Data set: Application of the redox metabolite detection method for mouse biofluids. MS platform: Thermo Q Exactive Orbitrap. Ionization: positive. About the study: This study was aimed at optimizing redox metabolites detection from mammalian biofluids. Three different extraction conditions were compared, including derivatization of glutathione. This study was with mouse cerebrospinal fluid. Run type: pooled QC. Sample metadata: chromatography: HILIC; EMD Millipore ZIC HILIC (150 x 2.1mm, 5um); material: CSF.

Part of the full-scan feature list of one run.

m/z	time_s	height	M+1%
139.075	477	2.6e4	-
480.234	477	2.6e4	-
684.612	477	2.5e4	-
127.050	477	2.2e4	-
210.112	477	2.2e4	-
270.315	477	2.2e4	-
367.022	478	9.9e4	-
238.180	478	3.2e4	-
326.088	478	2.6e4	-
146.118	480	9.9e4	-
284.982	480	7.6e4	-
128.034	480	3.1e4	-
195.038	480	2.9e4	-
170.129	480	2.9e4	-
166.071	480	2.8e4	-
168.138	480	2.7e4	-
73.076	480	2.5e4	-
207.061	480	2.4e4	-
171.064	481	8.1e4	-
218.113	481	5.6e4	-
210.023	481	4.6e4	-
177.043	481	3.4e4	-
258.044	481	3.2e4	-
279.180	481	2.8e4	-
136.087	481	2.0e4	-
188.035	483	8.8e4	-
333.010	483	6.8e4	-
162.998	483	6.7e4	-
211.019	483	5.2e4	-
709.072	483	5.0e4	-
168.049	483	4.8e4	-
191.111	483	4.6e4	-
197.090	483	4.5e4	-
336.053	483	3.8e4	-
244.118	483	3.4e4	-
230.175	483	2.7e4	-
234.134	483	2.6e4	-
303.049	484	9.2e4	-
156.984	484	3.6e4	-
106.086	484	3.5e4	-
214.071	484	2.7e4	-
715.063	486	1.2e5	-
711.069	486	1.1e5	-
326.125	486	8.8e4	-
174.063	486	8.5e4	-
338.050	486	8.5e4	-
255.118	486	8.4e4	-
279.118	486	8.3e4	-
325.031	486	7.8e4	-
717.060	486	7.4e4	-
340.047	486	7.1e4	-
149.027	486	6.3e4	-
295.051	486	6.1e4	-
263.000	486	5.8e4	-
196.982	486	5.4e4	-
216.018	486	4.9e4	-
311.028	486	4.2e4	-
168.069	486	3.2e4	-
297.097	486	3.1e4	-
182.033	486	2.9e4	-
125.096	486	2.7e4	-
760.218	486	2.3e4	-
323.012	487	1.1e5	-
317.033	487	8.5e4	-
319.005	487	4.9e4	-
217.082	487	4.2e4	-
232.081	487	4.1e4	-
446.053	487	4.0e4	-
285.047	487	4.0e4	-
126.066	487	3.9e4	-
238.111	487	3.9e4	-
257.076	487	3.7e4	-
198.010	487	3.4e4	-
247.057	487	3.4e4	-
191.128	487	3.3e4	-
177.112	487	3.1e4	-
160.181	487	2.9e4	-
122.060	487	2.8e4	-
164.128	487	2.7e4	-
156.077	487	2.7e4	-
297.039	487	2.5e4	-
203.139	489	8.4e4	-
259.092	489	7.3e4	-
570.954	489	7.3e4	-
203.103	489	5.1e4	-
217.107	489	3.4e4	-
140.082	489	3.2e4	-
592.936	489	3.1e4	-
362.211	489	3.1e4	-
289.273	489	3.1e4	-
159.100	489	3.0e4	-
221.074	489	2.9e4	-
686.200	489	2.8e4	-
226.097	489	2.8e4	-
141.066	489	2.6e4	-
112.076	489	2.4e4	-
154.050	489	2.3e4	-
195.088	489	2.2e4	-
194.154	489	2.2e4	-
594.030	490	3.9e4	-
567.994	492	3.7e4	-
752.513	492	2.3e4	-
394.033	493	5.4e4	-
185.159	493	5.0e4	-
138.091	493	3.1e4	-
275.258	493	2.5e4	-
293.098	495	8.6e4	-
168.077	495	3.9e4	-
759.221	495	2.9e4	-
189.985	496	6.5e4	-
300.165	496	3.8e4	-
238.967	496	3.5e4	-
236.113	496	3.3e4	-
250.051	498	1.2e5	-
319.077	498	3.9e4	-
293.063	498	2.9e4	-
158.118	498	2.8e4	-
263.087	498	2.2e4	-
262.143	498	2.1e4	-
450.023	499	7.5e4	-
208.191	499	2.9e4	-
123.080	499	2.8e4	-
449.039	501	4.3e4	-
169.122	501	4.1e4	-
168.138	501	2.5e4	-
223.064	501	2.2e4	-
251.988	502	6.3e4	-
270.279	502	2.4e4	-
74.099	504	6.9e4	-
262.128	504	5.7e4	-
270.217	504	3.2e4	-
173.154	504	2.4e4	-
360.977	504	2.3e4	-
186.149	505	4.4e4	-
252.009	505	2.8e4	-
142.086	505	2.6e4	-
354.285	505	2.4e4	-
211.180	507	3.1e4	-
153.102	507	2.6e4	-
449.293	507	2.1e4	-
128.953	508	9.6e4	-
164.067	508	7.7e4	-
250.092	508	5.9e4	-
141.051	508	5.6e4	-
406.132	508	3.2e4	-
220.019	508	3.1e4	-
364.342	508	2.8e4	-
355.284	508	2.7e4	-
291.253	508	2.5e4	-
241.129	510	4.7e4	-
239.128	510	3.4e4	-
306.300	510	2.8e4	-
546.463	510	2.7e4	-
233.063	511	5.8e4	-
247.030	511	4.6e4	-
308.279	511	3.2e4	-
167.045	511	2.7e4	-
243.965	511	2.7e4	-
220.177	511	2.2e4	-
185.056	513	1.1e5	-
248.113	513	9.8e4	-
249.108	513	9.6e4	-
221.110	513	7.7e4	-
231.097	513	6.5e4	-
440.943	513	6.3e4	-
476.321	513	5.0e4	-
314.084	513	4.0e4	-
235.154	513	3.5e4	-
312.228	513	3.3e4	-
104.107	513	3.2e4	-
174.087	513	3.1e4	-
212.164	513	3.0e4	-
168.138	513	2.9e4	-
143.081	513	2.9e4	-
129.139	513	2.7e4	-
170.093	513	2.7e4	-
388.393	513	2.7e4	-
232.082	513	2.7e4	-
140.126	513	2.7e4	-
148.097	513	2.7e4	-
322.258	513	2.5e4	-
317.149	513	2.5e4	-
665.465	513	2.5e4	-
244.042	513	2.4e4	-
214.253	513	2.3e4	-
186.160	514	7.4e4	-
241.022	514	4.6e4	-
404.235	514	3.5e4	-
143.040	514	2.9e4	-
230.175	514	2.5e4	-
219.026	516	5.5e4	-
457.157	516	4.3e4	-
235.080	516	3.5e4	-
234.982	516	3.5e4	-
154.086	516	3.1e4	-
205.017	516	3.0e4	-
355.171	516	2.7e4	-
170.118	516	2.5e4	-
193.134	516	2.1e4	-
521.381	517	8.3e4	-
156.987	517	7.0e4	-
255.058	517	6.5e4	-
229.043	517	5.7e4	-
143.107	517	3.6e4	-
354.077	519	9.4e4	-
261.121	519	8.5e4	-
191.103	519	7.5e4	-
383.116	519	6.3e4	-
279.047	519	5.8e4	-
614.482	519	3.2e4	-
273.253	520	2.9e4	-
135.080	520	2.8e4	-
120.044	522	7.1e4	-
231.058	522	5.2e4	-
140.002	522	3.6e4	-
160.181	522	2.9e4	-
200.201	522	2.8e4	-
115.075	522	2.5e4	-
306.029	524	1.1e5	-
345.056	524	9.3e4	-
78.067	524	6.1e4	-
110.290	524	5.6e4	-
440.918	524	5.1e4	-
557.246	524	4.8e4	-
173.201	524	4.5e4	-
407.075	524	4.1e4	-
176.092	524	3.9e4	-
429.963	524	3.9e4	-
176.081	524	3.8e4	-
495.075	524	3.8e4	-
275.164	524	2.6e4	-
522.384	524	2.4e4	-
211.019	525	1.0e5	-
351.158	525	9.0e4	-
652.250	525	8.6e4	-
139.018	525	7.6e4	-
493.350	525	7.6e4	-
107.065	525	7.4e4	-
75.093	525	7.4e4	-
154.134	525	7.1e4	-
146.165	525	5.5e4	-
170.129	525	4.6e4	-
152.118	525	4.3e4	-
193.008	525	3.8e4	-
477.397	525	3.8e4	-
181.028	525	3.8e4	-
533.387	525	3.4e4	-
301.074	525	3.4e4	-
141.102	525	3.3e4	-
96.044	525	2.3e4	-
74.099	526	9.3e4	-
87.092	526	8.6e4	-
386.146	526	5.7e4	-
367.038	526	5.4e4	-
165.051	526	5.0e4	-
142.134	526	5.0e4	-
390.105	526	4.5e4	-
323.000	526	3.8e4	-
289.273	526	3.4e4	-
104.107	526	3.4e4	-
82.014	526	3.3e4	-
164.128	526	2.6e4	-
385.003	528	5.6e4	-
253.179	528	4.6e4	-
189.037	528	4.5e4	-
279.180	528	3.3e4	-
197.154	528	2.4e4	-
167.092	529	6.6e4	-
435.012	529	6.6e4	-
355.068	529	5.7e4	-
223.092	529	5.0e4	-
126.103	529	4.9e4	-
177.050	529	4.1e4	-
74.079	529	3.2e4	-
621.439	529	3.1e4	-
419.017	531	1.1e5	-
157.074	531	1.1e5	-
97.991	531	1.1e5	-
117.076	531	8.5e4	-
101.107	531	8.4e4	-
145.170	531	7.6e4	-
379.071	531	7.4e4	-
395.049	531	7.2e4	-
117.139	531	5.6e4	-
246.001	531	4.8e4	-
577.413	531	4.6e4	-
111.055	531	4.2e4	-
238.180	531	4.1e4	-
362.211	531	4.0e4	-
422.337	531	3.9e4	-
222.112	531	3.9e4	-
244.190	531	3.8e4	-
556.441	531	3.8e4	-
112.087	531	3.4e4	-
117.082	531	3.4e4	-
306.300	531	2.8e4	-
202.068	532	1.1e5	-
213.048	532	9.8e4	-
236.977	532	8.2e4	-
132.117	532	8.0e4	-
418.009	532	7.8e4	-
571.082	532	7.0e4	-
235.969	532	6.4e4	-
412.999	532	4.9e4	-
188.129	532	4.3e4	-
317.149	532	4.3e4	-
247.092	532	4.1e4	-
198.124	532	3.9e4	-
132.087	534	5.0e4	-
555.103	534	4.5e4	-
410.146	534	4.3e4	-
298.346	534	4.2e4	-
430.109	535	1.1e5	-
263.002	535	8.7e4	-
381.118	535	7.8e4	-
380.972	535	7.1e4	-
265.085	535	4.8e4	-
238.092	535	4.2e4	-
118.068	535	3.9e4	-
143.118	535	3.6e4	-
318.079	535	3.6e4	-
186.149	535	3.5e4	-
581.053	537	1.0e5	-
86.060	537	1.0e5	-
405.020	537	8.3e4	-
265.103	537	7.5e4	-
404.012	537	7.3e4	-
259.128	537	5.8e4	-
250.092	537	4.9e4	-
474.004	537	4.6e4	-
302.048	537	4.4e4	-
572.045	537	4.3e4	-
173.056	538	1.2e5	-
156.029	538	9.8e4	-
278.086	538	7.3e4	-
291.068	538	7.1e4	-
465.047	538	7.1e4	-
415.061	538	6.4e4	-
123.117	538	4.8e4	-
247.128	538	4.8e4	-
274.053	538	4.5e4	-
257.076	538	4.2e4	-
278.268	538	3.5e4	-
277.102	538	3.2e4	-
199.030	540	1.0e5	-
322.076	540	5.3e4	-
230.095	540	4.9e4	-
275.087	541	1.0e5	-
323.017	541	9.1e4	-
222.097	541	6.9e4	-
266.086	541	6.5e4	-
401.010	541	5.9e4	-
145.049	541	5.7e4	-
280.162	541	4.9e4	-
201.050	541	4.5e4	-
231.030	541	3.9e4	-
405.117	541	3.8e4	-
144.065	543	1.0e5	-
550.065	543	9.8e4	-
417.041	543	7.6e4	-
233.113	543	7.0e4	-
265.179	543	5.5e4	-
380.030	543	4.5e4	-
119.045	543	4.4e4	-
274.103	543	4.3e4	-
176.055	543	3.4e4	-
363.061	544	1.0e5	-
278.995	544	9.3e4	-
460.020	544	8.8e4	-
559.056	544	8.8e4	-
468.047	544	7.8e4	-
354.975	544	6.4e4	-
206.066	544	6.3e4	-
326.095	544	6.1e4	-
560.057	544	5.9e4	-
195.069	544	5.5e4	-
456.060	544	4.9e4	-
751.064	544	4.6e4	-
97.028	544	4.3e4	-
215.066	544	4.2e4	-
282.081	544	4.2e4	-
128.034	544	4.0e4	-
453.030	544	3.0e4	-
154.990	546	7.7e4	-
508.053	546	7.1e4	-
367.149	546	6.0e4	-
128.018	546	5.9e4	-
219.047	546	5.1e4	-
268.084	546	4.2e4	-
283.059	546	3.8e4	-
130.042	547	1.2e5	-
351.055	547	8.4e4	-
486.071	547	7.8e4	-
593.040	547	7.5e4	-
375.539	547	7.3e4	-
388.048	547	6.8e4	-
380.088	547	6.2e4	-
500.054	547	5.7e4	-
287.221	547	5.2e4	-
566.061	547	5.0e4	-
